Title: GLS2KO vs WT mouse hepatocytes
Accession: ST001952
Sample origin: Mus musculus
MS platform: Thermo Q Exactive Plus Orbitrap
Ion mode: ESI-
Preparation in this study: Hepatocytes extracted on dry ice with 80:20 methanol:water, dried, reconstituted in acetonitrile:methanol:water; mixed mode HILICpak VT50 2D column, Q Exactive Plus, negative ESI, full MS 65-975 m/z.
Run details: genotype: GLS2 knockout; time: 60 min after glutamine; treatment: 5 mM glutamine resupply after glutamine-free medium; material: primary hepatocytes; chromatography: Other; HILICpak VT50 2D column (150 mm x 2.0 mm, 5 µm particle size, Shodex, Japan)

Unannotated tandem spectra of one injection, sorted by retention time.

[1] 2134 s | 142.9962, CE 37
(72.949, 6); (75.009, 100); (116.025, 4)

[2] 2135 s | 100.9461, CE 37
(72.811, 6); (74.129, 5); (100.946, 100)

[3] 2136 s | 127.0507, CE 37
(126.905, 100); (127.051, 1)

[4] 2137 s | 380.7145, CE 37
(72.571, 4); (126.905, 100); (380.714, 11)

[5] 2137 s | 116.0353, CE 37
(72.070, 65); (72.073, 52); (89.015, 100)

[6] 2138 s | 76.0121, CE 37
(54.068, 7); (57.104, 7); (68.897, 9); (70.470, 100); (76.012, 74)

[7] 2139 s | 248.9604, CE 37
(59.964, 5); (98.949, 7); (112.986, 100)

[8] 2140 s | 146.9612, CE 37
(69.281, 43); (72.570, 100); (93.168, 45); (102.703, 48); (108.895, 43)

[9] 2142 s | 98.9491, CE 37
(55.694, 2); (82.954, 2); (85.317, 2); (92.453, 2); (97.422, 2); (98.949, 100)

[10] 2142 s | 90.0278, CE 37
(50.317, 85); (51.111, 86); (64.227, 73); (65.949, 73); (73.700, 77); (80.993, 73); (83.522, 78); (90.028, 100)

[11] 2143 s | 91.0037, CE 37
(50.034, 69); (60.398, 72); (70.080, 93); (72.349, 100); (77.350, 80); (85.705, 72)

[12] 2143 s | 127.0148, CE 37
(126.905, 100)

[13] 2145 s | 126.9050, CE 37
(126.905, 100)

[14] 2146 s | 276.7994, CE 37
(126.905, 100); (276.800, 85)

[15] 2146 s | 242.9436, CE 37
(118.966, 12); (146.961, 41); (174.956, 100); (181.112, 8)

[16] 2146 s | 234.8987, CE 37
(60.070, 6); (63.085, 5); (85.004, 23); (106.987, 6); (126.905, 100)

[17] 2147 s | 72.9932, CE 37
(62.083, 66); (72.993, 100)

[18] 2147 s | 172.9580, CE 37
(75.009, 100); (154.948, 33)

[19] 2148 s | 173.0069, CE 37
(75.009, 100); (154.948, 33)

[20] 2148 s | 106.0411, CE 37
(51.018, 10); (65.014, 11); (83.578, 10); (102.523, 11); (106.041, 100)

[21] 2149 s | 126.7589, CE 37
(126.905, 100)

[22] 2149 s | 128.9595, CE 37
(56.652, 91); (62.250, 83); (64.045, 95); (65.042, 82); (115.410, 100)

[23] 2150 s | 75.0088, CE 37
(71.214, 1); (72.993, 8); (75.009, 100)

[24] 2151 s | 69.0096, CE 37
(69.009, 100)

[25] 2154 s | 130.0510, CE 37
(54.809, 43); (58.873, 46); (60.036, 42); (60.183, 42); (72.293, 100); (74.593, 45); (84.448, 47); (88.040, 54); (88.682, 42); (98.600, 47)

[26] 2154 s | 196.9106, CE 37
(51.514, 7); (93.373, 8); (125.188, 9); (126.905, 100); (196.912, 10)

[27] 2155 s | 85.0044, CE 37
(57.993, 5); (67.554, 3); (68.795, 3); (71.786, 4); (85.004, 100)

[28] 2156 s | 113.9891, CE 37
(55.030, 54); (71.176, 54); (72.447, 100); (95.509, 61); (101.448, 50)

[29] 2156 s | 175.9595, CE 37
(50.781, 26); (51.338, 23); (66.309, 21); (69.757, 22); (88.718, 24); (119.587, 24); (146.961, 42); (147.965, 100)

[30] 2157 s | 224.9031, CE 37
(126.905, 100); (224.903, 6)

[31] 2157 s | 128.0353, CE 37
(63.254, 8); (76.740, 9); (82.278, 9); (96.203, 9); (109.690, 10); (114.556, 9); (128.035, 100)

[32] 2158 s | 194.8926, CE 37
(126.905, 100)

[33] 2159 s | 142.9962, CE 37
(68.028, 4); (74.061, 4); (75.009, 100)

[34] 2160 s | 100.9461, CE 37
(53.731, 6); (74.132, 6); (95.455, 6); (100.946, 100)

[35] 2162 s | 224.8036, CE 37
(126.905, 100); (224.803, 8)

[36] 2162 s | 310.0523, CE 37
(102.056, 100); (170.044, 81); (174.078, 97); (209.207, 79); (239.071, 72); (295.151, 65)

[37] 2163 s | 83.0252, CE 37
(83.025, 100)

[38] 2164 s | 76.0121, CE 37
(52.084, 16); (53.329, 14); (65.826, 12); (71.639, 63); (72.616, 13); (76.012, 100)

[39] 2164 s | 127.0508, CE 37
(126.905, 100)

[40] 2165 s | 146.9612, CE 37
(53.631, 54); (65.857, 64); (72.024, 68); (72.027, 100); (72.618, 57); (77.809, 65); (95.764, 65); (98.001, 54); (102.577, 68)

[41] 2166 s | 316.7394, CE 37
(112.986, 9); (126.905, 25); (208.878, 2); (316.740, 100)

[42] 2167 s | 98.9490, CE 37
(57.356, 3); (57.854, 2); (64.736, 2); (69.699, 2); (73.308, 3); (94.629, 3); (98.949, 100)

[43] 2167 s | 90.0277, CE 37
(53.639, 90); (74.304, 100); (75.504, 95); (90.029, 97)

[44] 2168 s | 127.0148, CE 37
(126.905, 100)

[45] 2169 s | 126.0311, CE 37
(65.917, 42); (72.363, 100); (72.366, 43); (79.489, 40); (91.689, 48); (108.097, 42); (126.031, 76)

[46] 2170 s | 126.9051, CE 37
(126.905, 100)

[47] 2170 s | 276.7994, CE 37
(126.905, 100); (276.799, 72)

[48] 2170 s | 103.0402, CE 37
(62.654, 92); (65.658, 80); (70.951, 100); (89.848, 86)

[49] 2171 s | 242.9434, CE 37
(114.103, 6); (118.966, 8); (135.963, 6); (146.961, 43); (166.084, 7); (174.956, 100)

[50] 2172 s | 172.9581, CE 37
(75.009, 100); (154.947, 34)

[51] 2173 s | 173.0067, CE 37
(75.009, 100); (154.947, 30)

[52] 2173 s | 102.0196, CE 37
(52.057, 75); (69.692, 100); (93.666, 76)

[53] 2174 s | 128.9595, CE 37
(69.588, 100)

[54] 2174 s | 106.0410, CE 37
(51.406, 13); (62.265, 15); (63.821, 14); (68.597, 15); (74.036, 15); (80.423, 18); (84.442, 14); (106.041, 100)

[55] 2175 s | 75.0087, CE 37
(72.993, 8); (75.009, 100)

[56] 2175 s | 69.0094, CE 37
(59.220, 8); (62.505, 9); (66.321, 8); (69.009, 100)

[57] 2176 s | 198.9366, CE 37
(55.024, 41); (98.956, 60); (114.952, 85); (142.947, 100)

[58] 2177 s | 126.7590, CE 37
(126.905, 100); (127.048, 1)

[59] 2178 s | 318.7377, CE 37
(65.036, 3); (126.905, 18); (138.004, 3); (186.140, 3); (188.011, 3); (223.870, 3); (223.892, 3); (318.738, 100)

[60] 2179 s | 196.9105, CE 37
(59.936, 6); (99.926, 6); (126.905, 100); (196.911, 10)

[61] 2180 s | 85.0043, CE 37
(55.868, 4); (57.993, 5); (61.396, 4); (72.751, 6); (85.004, 100)

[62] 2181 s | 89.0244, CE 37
(65.590, 1); (71.014, 2); (72.613, 2); (78.936, 2); (89.024, 100)

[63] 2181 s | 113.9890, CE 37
(51.477, 40); (72.293, 100); (107.364, 42)

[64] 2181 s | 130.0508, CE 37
(57.453, 100); (61.870, 86); (88.041, 96); (117.972, 97)

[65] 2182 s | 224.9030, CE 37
(126.905, 100); (224.903, 3)

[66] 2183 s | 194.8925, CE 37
(126.905, 100); (194.892, 5)

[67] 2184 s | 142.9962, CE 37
(53.930, 5); (57.023, 6); (75.009, 100)

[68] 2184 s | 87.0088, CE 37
(73.574, 85); (81.689, 97); (83.808, 94); (84.657, 100); (84.702, 81)

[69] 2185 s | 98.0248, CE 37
(66.703, 78); (69.768, 100); (70.904, 88)

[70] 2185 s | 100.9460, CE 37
(54.244, 7); (69.117, 7); (80.803, 7); (81.286, 7); (100.946, 100)

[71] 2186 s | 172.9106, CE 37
(75.009, 100); (154.948, 41)

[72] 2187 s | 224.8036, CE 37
(126.905, 100); (224.804, 10)

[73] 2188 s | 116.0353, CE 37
(55.869, 86); (57.251, 77); (60.480, 86); (76.663, 83); (78.968, 74); (89.899, 100)

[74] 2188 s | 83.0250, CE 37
(58.831, 10); (69.104, 12); (72.067, 13); (72.071, 23); (83.025, 100)

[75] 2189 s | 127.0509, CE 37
(126.905, 100)

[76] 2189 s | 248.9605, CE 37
(71.982, 14); (78.613, 14); (102.320, 13); (107.838, 14); (112.986, 100); (120.304, 14)

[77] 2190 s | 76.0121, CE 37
(70.764, 15); (71.513, 13); (72.027, 33); (72.472, 15); (73.085, 17); (76.012, 100)

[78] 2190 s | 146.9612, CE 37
(100.576, 100); (125.592, 93)

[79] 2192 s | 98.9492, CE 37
(62.704, 2); (62.990, 2); (74.595, 2); (82.954, 4); (98.949, 100)

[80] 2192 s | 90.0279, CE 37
(61.414, 95); (71.349, 93); (73.944, 100)

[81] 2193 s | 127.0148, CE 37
(126.905, 100)

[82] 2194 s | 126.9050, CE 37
(126.905, 100)

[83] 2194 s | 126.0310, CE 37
(63.024, 99); (74.641, 100); (80.041, 100)

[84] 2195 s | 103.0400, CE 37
(77.696, 94); (78.371, 85); (87.680, 89); (98.368, 100)

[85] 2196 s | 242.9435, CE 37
(118.966, 12); (146.961, 89); (174.956, 100); (233.985, 7)

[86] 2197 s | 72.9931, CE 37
(72.993, 100)

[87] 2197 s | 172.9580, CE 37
(71.246, 8); (75.009, 100); (154.948, 30)

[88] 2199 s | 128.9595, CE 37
(72.807, 100); (73.222, 64); (100.880, 63)

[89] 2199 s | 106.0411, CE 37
(62.052, 12); (88.695, 14); (100.649, 13); (106.041, 100)

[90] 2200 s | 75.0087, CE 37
(72.993, 6); (75.009, 100)

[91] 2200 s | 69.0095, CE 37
(56.659, 10); (57.335, 13); (60.279, 11); (64.215, 11); (69.009, 100)

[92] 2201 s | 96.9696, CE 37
(65.414, 6); (70.718, 6); (71.250, 18); (71.670, 6); (78.959, 100)

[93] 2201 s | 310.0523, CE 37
(68.926, 65); (70.865, 72); (77.421, 64); (85.408, 72); (89.799, 75); (101.834, 58); (102.057, 100); (131.306, 83); (194.493, 82); (198.749, 76)

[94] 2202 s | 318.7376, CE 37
(98.880, 4); (126.905, 21); (260.819, 5); (318.737, 100)

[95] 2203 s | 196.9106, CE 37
(126.905, 100); (136.423, 6); (143.758, 4); (196.911, 17)

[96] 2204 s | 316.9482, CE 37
(112.986, 75); (126.905, 100); (183.930, 8)

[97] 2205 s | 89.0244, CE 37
(51.812, 1); (52.375, 1); (71.014, 2); (73.506, 2); (89.024, 100)

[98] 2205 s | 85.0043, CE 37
(67.217, 6); (72.354, 7); (85.004, 100)

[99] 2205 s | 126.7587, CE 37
(126.905, 100)

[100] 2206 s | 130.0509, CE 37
(52.558, 93); (72.611, 99); (101.628, 82); (106.784, 92); (117.478, 100)
